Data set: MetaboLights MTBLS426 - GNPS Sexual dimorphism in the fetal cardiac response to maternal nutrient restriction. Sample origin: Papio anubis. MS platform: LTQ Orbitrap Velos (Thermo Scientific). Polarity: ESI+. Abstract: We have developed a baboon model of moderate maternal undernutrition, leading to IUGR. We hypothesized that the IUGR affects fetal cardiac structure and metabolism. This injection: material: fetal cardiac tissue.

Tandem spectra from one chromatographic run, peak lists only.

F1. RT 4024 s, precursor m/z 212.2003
95.0223 = 53
96.0844 = 101
99.1226 = 133
100.0820 = 140
121.0100 = 79
123.1215 = 260
128.0595 = 85
137.0778 = 62
137.9420 = 138
139.0481 = 120
141.0699 = 280
152.0985 = 631
153.0327 = 225
156.2043 = 131
170.1476 = 520
174.0345 = 63
177.1681 = 198
183.2109 = 117
194.1597 = 999

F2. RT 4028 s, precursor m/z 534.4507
249.1740 = 76
318.2169 = 49
327.2875 = 50
329.1605 = 50
333.3850 = 45
416.3036 = 60
423.3249 = 46
439.4401 = 81
452.3125 = 73
460.4008 = 58
474.5499 = 253
475.5725 = 144
479.2742 = 42
481.7795 = 60
490.8074 = 59
492.3107 = 160
493.3705 = 96
498.5760 = 248
499.4684 = 61
502.6994 = 73
516.5489 = 999
517.5298 = 455
518.2867 = 45
525.1849 = 130
525.8527 = 42

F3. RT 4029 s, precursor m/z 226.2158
72.0861 = 190
100.1382 = 52
124.0673 = 73
126.0675 = 49
150.1096 = 59
153.0695 = 55
154.1317 = 135
155.1745 = 45
165.9783 = 999
167.1190 = 112
168.1839 = 63
180.1360 = 94
184.0672 = 129
185.0051 = 222
185.9857 = 52
191.1051 = 80
208.2082 = 930
209.1657 = 223

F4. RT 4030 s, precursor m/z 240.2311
90.1241 = 153
112.0371 = 69
138.0210 = 163
140.1805 = 71
142.0179 = 77
154.1881 = 142
156.0309 = 77
169.1969 = 49
177.1805 = 54
179.1029 = 80
181.1164 = 895
181.9738 = 713
192.1462 = 69
194.0536 = 173
195.1177 = 162
196.1438 = 270
198.1519 = 265
205.2064 = 71
206.2444 = 129
211.2603 = 40
212.2677 = 60
213.2524 = 63
222.2323 = 999
223.2018 = 160
224.0900 = 98

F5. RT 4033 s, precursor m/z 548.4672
226.0904 = 57
299.2643 = 64
302.2753 = 49
305.1706 = 172
306.1861 = 245
309.1312 = 50
339.3137 = 55
381.3820 = 54
393.4639 = 77
398.2791 = 58
413.4310 = 51
418.2938 = 189
419.3612 = 158
471.3908 = 152
473.7297 = 93
474.7975 = 231
475.4490 = 999
487.7229 = 185
488.6690 = 192
489.4648 = 178
490.2518 = 190
491.2755 = 58
492.5392 = 71
502.4559 = 84
504.4791 = 59
505.5296 = 95
506.5072 = 90
512.7360 = 112
513.5353 = 120
516.5018 = 54
518.1440 = 174
520.3978 = 121
529.5143 = 190
530.6497 = 919
531.5306 = 560
539.9354 = 114

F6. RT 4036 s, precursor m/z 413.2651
170.8896 = 59
189.0510 = 45
301.1073 = 999
302.1451 = 95
353.2119 = 87
355.0621 = 64
377.4080 = 41
395.3250 = 223
396.4236 = 54

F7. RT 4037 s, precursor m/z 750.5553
184.0717 = 85
269.1860 = 44
364.3487 = 135
390.4129 = 320
451.4423 = 69
465.5536 = 60
479.5868 = 643
481.7100 = 44
491.5974 = 112
495.4988 = 57
505.6721 = 214
507.5225 = 999
519.6022 = 67
521.6642 = 82
533.6515 = 98
535.6785 = 113
547.7576 = 55
604.8127 = 50
626.8085 = 213
652.8701 = 72
665.6989 = 45
715.7761 = 121
728.5406 = 45
732.8903 = 330
733.8679 = 210

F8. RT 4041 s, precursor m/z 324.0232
149.0685 = 43
193.1642 = 45
210.1789 = 74
224.1134 = 46
226.0189 = 82
227.2418 = 66
235.2010 = 64
240.2740 = 90
248.1683 = 47
251.1668 = 62
264.0938 = 298
265.1024 = 402
266.1336 = 74
267.1450 = 59
277.2445 = 79
281.1023 = 229
282.0708 = 105
283.0470 = 75
288.2626 = 153
289.2516 = 102
295.3527 = 56
305.3341 = 616
306.2973 = 999
307.2574 = 222
309.9971 = 74

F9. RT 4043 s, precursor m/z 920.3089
147.0654 = 73
149.0446 = 460
167.0552 = 84
207.0319 = 145
209.0114 = 50
221.0840 = 999
225.0424 = 716
239.0947 = 390
281.0508 = 364
295.1026 = 216
299.0610 = 319
355.0693 = 121
369.1209 = 75

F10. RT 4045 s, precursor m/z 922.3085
147.0654 = 92
149.0447 = 534
150.0435 = 62
151.0413 = 60
167.0553 = 95
207.0321 = 134
209.0123 = 48
221.0840 = 999
222.0847 = 235
223.0802 = 154
225.0425 = 760
226.0430 = 176
227.0383 = 119
239.0947 = 369
240.0944 = 96
241.0916 = 63
281.0509 = 307
282.0513 = 117
283.0479 = 89
295.1026 = 182
296.1027 = 54
297.0989 = 63
299.0610 = 288
300.0621 = 100
301.0591 = 83
355.0698 = 79
356.0703 = 47
357.0669 = 45
369.1215 = 52

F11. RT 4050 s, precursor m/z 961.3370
901.7226 = 74
925.0554 = 62
925.9772 = 161
926.9993 = 229
942.9251 = 140
943.9757 = 999
944.9243 = 655

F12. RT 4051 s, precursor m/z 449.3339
99.0552 = 83
141.0392 = 397
142.0542 = 391
149.0281 = 51
151.0957 = 52
289.2335 = 216
290.2281 = 434
291.2561 = 352
307.3286 = 65
308.2981 = 169
309.3828 = 283
361.2866 = 40
389.3647 = 159
390.1941 = 57
391.1953 = 105
403.4933 = 51
405.4383 = 53
407.3442 = 47
431.4420 = 999
432.4191 = 115

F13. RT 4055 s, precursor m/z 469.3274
213.1312 = 42
239.2277 = 44
251.8379 = 55
255.1382 = 41
329.2326 = 999
330.2078 = 213
339.2796 = 53
349.3451 = 79
381.3151 = 111
385.3372 = 43
395.1921 = 86
409.1738 = 460
410.2697 = 106
411.4107 = 110
426.8840 = 136
427.9452 = 56
430.4384 = 66
433.3814 = 186
450.4735 = 143
451.4873 = 662
452.3974 = 620
460.2808 = 107
461.1122 = 53

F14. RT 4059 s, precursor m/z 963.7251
291.2291 = 243
347.3016 = 220
655.6226 = 999
945.8392 = 185

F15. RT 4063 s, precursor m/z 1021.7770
247.2644 = 82
390.1308 = 77
407.7778 = 58
490.0073 = 57
659.7467 = 124
699.5884 = 62
710.7711 = 50
720.7522 = 95
721.6889 = 70
729.8073 = 51
739.6948 = 107
761.6169 = 53
795.9625 = 70
812.0624 = 54
837.0467 = 49
838.0068 = 58
839.7819 = 73
854.9306 = 69
886.0100 = 47
908.1339 = 47
920.2465 = 77
924.1213 = 194
933.4175 = 83
936.8162 = 91
940.0968 = 47
943.8923 = 47
962.0845 = 436
962.9050 = 368
964.0787 = 178
977.1373 = 103
979.9335 = 47
989.8602 = 60
991.3276 = 104
992.0210 = 148
1004.0806 = 999
1005.1514 = 207

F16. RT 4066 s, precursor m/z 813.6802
184.0086 = 999
539.5060 = 45
628.8824 = 44
673.7233 = 61
725.7796 = 41
751.9420 = 69
753.5932 = 92
754.6290 = 82
755.9229 = 135
771.7838 = 62
777.8929 = 58
795.7440 = 860
796.7464 = 82
797.7756 = 59

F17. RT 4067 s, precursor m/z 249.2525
118.0805 = 242
132.0357 = 999
161.0606 = 45
176.1257 = 66
231.1517 = 119

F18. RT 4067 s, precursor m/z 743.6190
94.0734 = 36
124.1120 = 44
134.9572 = 40
184.0728 = 754
185.0773 = 70
193.0166 = 55
209.0123 = 107
221.0477 = 220
237.0425 = 503
239.0578 = 360
243.0176 = 59
253.0374 = 320
255.0527 = 224
263.1679 = 40
271.0478 = 220
292.0835 = 53
332.2691 = 36
354.0368 = 40
458.5335 = 41
461.3575 = 62
465.6987 = 56
487.3867 = 51
547.4247 = 38
743.6143 = 999

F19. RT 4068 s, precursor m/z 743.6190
184.1044 = 102
221.1655 = 61
237.0908 = 59
461.4503 = 278
473.4447 = 516
477.4680 = 83
479.4333 = 151
489.3973 = 255
491.3243 = 379
507.5098 = 65
517.8458 = 41
521.7113 = 43
543.7050 = 81
599.5901 = 61
602.8004 = 66
627.8638 = 74
628.7158 = 45
651.4277 = 50
655.5605 = 83
683.7983 = 243
684.8123 = 89
685.7591 = 180
700.6646 = 42
707.6837 = 55
708.7177 = 78
713.6580 = 101
725.0425 = 201
725.9052 = 999
726.8312 = 81
731.6995 = 122

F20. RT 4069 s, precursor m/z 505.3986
90.9866 = 615
95.0856 = 999
115.9408 = 522
139.1100 = 681
210.8373 = 527
212.0180 = 707
330.6685 = 677
333.1427 = 609
356.8499 = 603
402.0037 = 671
443.4205 = 642
446.9871 = 514
455.4602 = 618

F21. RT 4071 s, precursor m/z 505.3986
191.1773 = 60
227.2547 = 120
239.1039 = 44
253.2532 = 45
255.2921 = 123
263.3095 = 60
307.1659 = 49
323.2808 = 48
363.3643 = 44
371.1191 = 71
372.1946 = 41
375.8724 = 41
381.6526 = 54
417.3712 = 72
428.5161 = 58
444.6501 = 82
445.4141 = 285
447.4461 = 80
449.5039 = 50
462.3856 = 99
463.9783 = 44
469.5300 = 104
487.4391 = 999
488.4514 = 257
496.9964 = 122

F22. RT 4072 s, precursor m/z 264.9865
221.9919 = 67
222.9763 = 999
223.9777 = 699
224.9785 = 216
264.9864 = 767

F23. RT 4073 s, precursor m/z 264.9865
133.1216 = 121
137.0904 = 92
148.9904 = 115
153.1019 = 63
163.1127 = 110
166.1645 = 52
166.9546 = 44
191.1899 = 61
201.1698 = 62
204.2254 = 72
205.1211 = 61
207.1638 = 74
209.1766 = 101
223.2559 = 73
229.2361 = 64
237.2260 = 74
246.3051 = 67
247.2254 = 999
248.0886 = 118

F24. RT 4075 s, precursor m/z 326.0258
74.0780 = 103
99.1223 = 63
102.1028 = 55
132.0480 = 78
142.8948 = 57
175.0751 = 64
182.0617 = 150
183.1323 = 117
198.0211 = 88
212.2359 = 114
228.2216 = 111
237.1927 = 48
242.1112 = 126
248.2083 = 79
249.2745 = 142
257.2956 = 52
259.0903 = 52
262.9028 = 48
265.9254 = 999
267.1186 = 840
272.1797 = 54
273.1625 = 51
276.9247 = 105
280.2362 = 73
281.2828 = 58
282.2450 = 62
284.3500 = 374
286.0817 = 70
289.3112 = 198
290.1984 = 65
291.3393 = 91
292.2298 = 44
298.3347 = 114
307.3205 = 464
309.2167 = 305
316.7182 = 183

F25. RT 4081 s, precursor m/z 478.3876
107.0984 = 66
123.1447 = 54
178.1301 = 89
247.1788 = 50
264.2314 = 57
267.2716 = 95
278.3111 = 100
297.3354 = 67
324.1657 = 49
349.2859 = 56
364.3292 = 86
381.2970 = 64
400.3551 = 53
402.4230 = 79
404.3379 = 56
414.8144 = 53
417.4426 = 68
418.3352 = 210
419.4517 = 388
420.2673 = 256
421.3287 = 182
428.0993 = 112
433.4255 = 180
434.8805 = 70
436.5154 = 182
437.2297 = 76
442.6517 = 330
443.4469 = 164
445.4983 = 57
449.0919 = 81
450.6515 = 100
456.3697 = 109
457.1356 = 102
459.5268 = 184
460.4164 = 954
461.4649 = 999

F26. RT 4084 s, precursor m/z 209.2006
85.0806 = 46
95.1189 = 205
99.0614 = 41
100.0481 = 163
109.1025 = 243
112.9995 = 83
149.0743 = 868
151.0300 = 42
153.1686 = 201
163.1403 = 786
165.1805 = 237
166.1941 = 94
167.0832 = 475
167.9739 = 537
173.1772 = 262
191.1627 = 999
192.1843 = 224

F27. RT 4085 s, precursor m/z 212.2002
57.9968 = 58
83.9166 = 55
86.0922 = 305
88.0919 = 150
114.0068 = 223
138.0357 = 270
141.1417 = 313
152.1898 = 502
153.1010 = 410
155.1382 = 44
166.1009 = 318
170.0719 = 64
183.2169 = 120
184.1474 = 162
194.2219 = 999

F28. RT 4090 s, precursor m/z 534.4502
121.1044 = 65
237.2968 = 65
254.1853 = 69
259.1732 = 53
309.3047 = 62
327.2794 = 42
348.2319 = 42
385.8866 = 70
394.7620 = 45
406.2977 = 81
421.3704 = 56
432.2793 = 49
445.1458 = 49
446.6579 = 65
447.4432 = 43
449.1898 = 90
452.9614 = 42
456.1593 = 66
456.7675 = 64
472.7417 = 42
473.5637 = 42
474.3019 = 307
475.3319 = 198
476.5531 = 68
477.5766 = 47
489.6569 = 69
491.5323 = 54
492.2701 = 55
493.2543 = 42
498.6983 = 152
499.6629 = 185
506.5648 = 73
516.5261 = 999
517.4545 = 575
518.1542 = 87
525.8421 = 123

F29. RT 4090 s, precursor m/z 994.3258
143.1320 = 49
147.0652 = 82
149.0448 = 595
150.0434 = 56
167.0558 = 72
207.0315 = 174
221.0839 = 999
222.0836 = 285
225.0423 = 858
226.0430 = 198
226.8769 = 56
239.0946 = 456
240.0968 = 85
281.0504 = 407
282.0525 = 178
295.1023 = 104
296.1013 = 60
299.0611 = 332
300.0609 = 110
355.0689 = 104
356.0687 = 67
369.1156 = 58
567.1140 = 47
681.5840 = 49
693.1411 = 41
812.8284 = 41
925.6981 = 43

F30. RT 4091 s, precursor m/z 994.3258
147.0648 = 58
149.0445 = 442
167.0553 = 88
207.0320 = 111
209.0123 = 69
221.0842 = 999
225.0424 = 661
239.0946 = 357
281.0511 = 277
295.1014 = 132
299.0608 = 359
355.0693 = 82
369.1192 = 57

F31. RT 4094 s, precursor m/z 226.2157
69.0496 = 54
72.0904 = 173
94.0390 = 51
125.9955 = 124
137.0695 = 67
138.0178 = 44
140.0953 = 59
141.0641 = 72
142.1853 = 51
151.1043 = 44
154.1745 = 192
164.2020 = 112
166.1507 = 999
167.2020 = 124
170.1643 = 81
181.0594 = 58
182.1115 = 69
183.1253 = 87
184.1957 = 83
184.9973 = 358
186.0168 = 82
193.0934 = 50
198.2377 = 144
209.2264 = 305

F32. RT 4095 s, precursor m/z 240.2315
72.1002 = 66
86.1072 = 370
97.0266 = 98
113.0685 = 42
134.0661 = 75
150.0535 = 85
152.0978 = 225
155.1308 = 119
161.0623 = 158
164.0917 = 42
169.0217 = 89
180.1836 = 134
181.1292 = 560
182.0433 = 846
194.2300 = 46
195.2150 = 156
198.1279 = 97
204.1962 = 48
205.1194 = 169
206.1940 = 86
212.1818 = 80
222.2466 = 999
223.1737 = 99
232.1602 = 100

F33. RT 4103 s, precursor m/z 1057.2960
266.8554 = 137
269.0086 = 176
283.0673 = 124
287.1829 = 121
342.0594 = 204
355.2291 = 451
356.1330 = 216
430.2526 = 252
537.4079 = 154
548.5104 = 145
552.1912 = 138
604.6838 = 144
758.7737 = 139
805.7339 = 164
815.5542 = 147
823.6704 = 427
835.8777 = 215
875.6819 = 127
921.9459 = 152
926.0429 = 236
943.1549 = 258
950.9862 = 190
951.7425 = 135
972.9507 = 133
977.0584 = 159
989.0116 = 155
994.9920 = 311
996.0579 = 207
996.9990 = 453
998.0124 = 668
1009.9633 = 144
1014.6110 = 145
1021.7541 = 282
1038.9773 = 999
1040.0613 = 564
1040.8096 = 342

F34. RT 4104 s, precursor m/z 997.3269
283.0742 = 69
295.2068 = 102
297.1675 = 75
369.1949 = 69
370.3040 = 87
393.3852 = 81
657.7665 = 69
693.6536 = 103
745.6626 = 139
813.8559 = 85
866.0165 = 70
879.8854 = 78
883.1789 = 84
895.0237 = 68
896.4470 = 74
907.9771 = 111
909.1592 = 188
910.1245 = 118
912.9760 = 123
920.1135 = 78
935.1909 = 196
937.0638 = 325
938.0228 = 663
938.6411 = 86
939.2485 = 91
940.0134 = 161
953.1747 = 101
959.7399 = 77
965.2160 = 69
966.0922 = 96
967.7948 = 122
969.4631 = 69
979.0733 = 999
980.0626 = 726
981.0485 = 99
982.4352 = 86

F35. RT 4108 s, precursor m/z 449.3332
85.0956 = 246
99.1071 = 118
100.0987 = 63
141.0489 = 773
142.1542 = 524
143.1805 = 117
149.0079 = 61
151.0046 = 47
179.1029 = 77
233.1972 = 43
278.0555 = 40
289.3167 = 138
290.1620 = 606
291.1529 = 571
307.2529 = 75
308.2104 = 115
309.2010 = 297
343.3631 = 53
347.3841 = 45
349.2233 = 64
353.1251 = 44
375.2404 = 59
386.1619 = 45
389.3767 = 275
391.2862 = 82
403.4356 = 91
406.3935 = 43
407.1836 = 110
419.4407 = 68
421.2856 = 86
431.4016 = 999
432.2999 = 136
440.2399 = 53
441.4575 = 51

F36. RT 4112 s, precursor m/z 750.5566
184.1109 = 141
199.1739 = 85
269.2951 = 72
361.3224 = 142
364.3661 = 372
390.3582 = 999
392.4716 = 74
479.5625 = 146
488.3929 = 105
494.5932 = 128
522.5813 = 89
523.7253 = 81
549.6381 = 75
605.7472 = 91
607.2616 = 113
610.4363 = 81
611.3109 = 83
616.9316 = 120
626.7762 = 440
635.8597 = 92
641.5978 = 72
652.6472 = 263
663.8207 = 83
665.7560 = 144
690.7515 = 274
691.7329 = 135
692.5797 = 118
704.9315 = 100
706.5203 = 90
707.6523 = 261
715.0551 = 129
715.8081 = 244
723.2125 = 123
732.0926 = 457
732.7950 = 790
733.8461 = 374

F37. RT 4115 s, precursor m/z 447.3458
85.0594 = 251
99.0498 = 197
141.0613 = 839
148.9772 = 103
289.1396 = 999
307.2365 = 378

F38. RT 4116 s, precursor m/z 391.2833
113.0345 = 275
149.0022 = 989
167.0074 = 249
261.1411 = 110
279.2041 = 999
373.4408 = 43

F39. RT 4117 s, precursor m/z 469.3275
239.1730 = 67
277.2293 = 46
283.1483 = 49
311.2712 = 45
329.2545 = 981
330.2452 = 90
341.3708 = 42
343.2394 = 62
363.2364 = 42
382.2634 = 102
395.3866 = 60
409.3810 = 399
410.4728 = 211
411.2993 = 74
427.3452 = 138
433.5177 = 59
439.0981 = 48
440.3915 = 62
451.4348 = 712
452.4623 = 999
453.3099 = 48
460.4109 = 139

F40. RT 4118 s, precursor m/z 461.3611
83.1124 = 84
98.9960 = 423
113.1018 = 61
141.0752 = 918
149.0419 = 112
155.0908 = 509
167.0771 = 43
289.1535 = 999
303.1920 = 955
307.2892 = 415
321.2263 = 375
329.2621 = 51
401.3418 = 154
403.4380 = 140
419.3711 = 47
443.3724 = 453
444.4710 = 175
452.8942 = 68
